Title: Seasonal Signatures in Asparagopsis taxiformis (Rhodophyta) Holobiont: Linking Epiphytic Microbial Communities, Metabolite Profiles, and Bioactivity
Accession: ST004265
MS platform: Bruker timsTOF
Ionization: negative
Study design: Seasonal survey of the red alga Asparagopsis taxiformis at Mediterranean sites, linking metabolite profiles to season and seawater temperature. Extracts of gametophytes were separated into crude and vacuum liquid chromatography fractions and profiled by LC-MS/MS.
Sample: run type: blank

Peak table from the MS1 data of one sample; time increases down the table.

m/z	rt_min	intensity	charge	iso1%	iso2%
450.839	6.12	1.4e3	-	-	-
368.884	6.18	1.5e3	-	-	-
154.947	6.21	1.1e3	-	-	-
540.816	6.25	1.4e3	-	-	-
264.908	6.25	1.4e3	-	-	-
196.903	6.47	1.4e3	-	-	-
384.876	6.48	1.4e3	-	-	-
344.878	6.48	1.3e3	-	-	-
408.856	6.50	1.3e3	-	-	-
272.884	6.54	1.4e3	-	-	-
271.228	6.56	1.4e3	-	-	-
556.797	6.56	1.2e3	-	-	-
390.832	6.59	1.5e3	-	-	-
474.848	6.66	1.3e3	-	-	-
450.831	6.73	1.3e3	-	-	-
390.833	6.81	1.4e3	-	-	-
236.106	6.89	1.1e3	-	-	-
261.060	7.06	1.2e3	-	-	-
540.817	7.07	1.3e3	-	-	-
196.903	7.11	1.2e3	-	-	-
390.833	7.14	1.3e3	-	-	-
359.262	7.18	1.5e3	-	-	-
144.965	7.31	1.5e3	-	-	-
299.259	7.31	1.5e3	-	-	-
368.884	7.38	1.3e3	-	-	-
236.106	7.43	1.3e3	-	-	-
284.868	7.50	1.2e3	-	-	-
221.067	7.59	1.4e3	-	-	-
343.267	7.61	1.4e3	-	-	-
475.179	7.70	1.5e3	-	-	-
246.943	7.80	1.2e3	-	-	-
405.157	8.03	1.1e3	-	-	-
354.859	8.05	1.3e3	-	-	-
383.175	8.06	1.4e3	-	-	-
144.965	8.06	1.3e3	-	-	-
288.889	8.13	1.4e3	-	-	-
339.237	8.20	1.2e3	-	-	-
511.251	8.24	1.4e3	-	-	-
261.060	8.35	1.4e3	-	-	-
327.273	8.40	1.4e3	-	-	-
470.242	8.40	1.2e3	-	-	-
403.288	8.57	1.5e3	-	-	-
489.195	8.64	1.4e3	-	-	-
327.272	8.66	1.2e3	-	-	-
363.156	8.69	1.5e3	-	-	-
114.934	8.69	1.5e3	-	-	-
523.183	8.71	1.1e3	-	-	-
522.222	8.73	1.4e3	-	-	-
403.288	8.81	1.5e3	-	-	-
118.969	8.84	1.4e3	-	-	-
678.278	8.84	1.2e3	-	-	-
496.282	8.89	1.3e3	-	-	-
603.188	9.00	1.4e3	-	-	-
325.257	9.00	1.4e3	-	-	-
475.253	9.11	1.3e3	-	-	-
470.288	9.23	1.4e3	-	-	-
236.105	9.26	1.4e3	-	-	-
314.894	9.36	1.2e3	-	-	-
693.490	9.80	1.3e3	-	-	-
468.249	9.80	1.2e3	-	-	-
357.247	9.83	1.2e3	-	-	-
837.568	9.86	1.2e3	-	-	-
517.263	9.92	1.4e3	-	-	-
297.244	10.11	1.3e3	-	-	-
236.106	10.14	1.4e3	-	-	-
495.316	10.20	1.2e3	-	-	-
556.302	10.32	1.4e3	-	-	-
525.211	10.32	1.3e3	-	-	-
294.179	10.36	1.5e3	-	-	-
689.315	10.36	1.4e3	-	-	-
812.516	10.36	1.2e3	-	-	-
221.155	10.42	1.4e3	-	-	-
688.485	10.42	1.3e3	-	-	-
1003.655	10.48	1.1e3	-	-	-
347.299	10.51	1.2e3	-	-	-
174.077	10.54	1.4e3	-	-	-
688.457	10.58	1.2e3	-	-	-
726.260	10.61	1.4e3	-	-	-
545.211	10.61	1.2e3	-	-	-
341.174	10.64	1.3e3	-	-	-
659.378	10.67	1.2e3	-	-	-
292.893	10.67	1.2e3	-	-	-
688.923	10.67	1.2e3	-	-	-
121.030	10.70	1.5e3	-	-	-
461.349	10.70	1.3e3	-	-	-
702.281	10.70	1.3e3	-	-	-
688.785	10.70	1.2e3	-	-	-
495.317	10.73	1.1e3	-	-	-
591.431	10.76	1.5e3	-	-	-
691.522	10.76	1.5e3	-	-	-
708.581	10.76	1.4e3	-	-	-
703.091	10.76	1.2e3	-	-	-
688.982	10.76	1.1e3	-	-	-
493.391	10.80	1.4e3	-	-	-
702.917	10.80	1.3e3	-	-	-
702.850	10.80	1.3e3	-	-	-
703.051	10.80	1.3e3	-	-	-
646.515	10.80	1.2e3	-	-	-
680.478	10.80	1.2e3	-	-	-
702.216	10.80	1.2e3	-	-	-
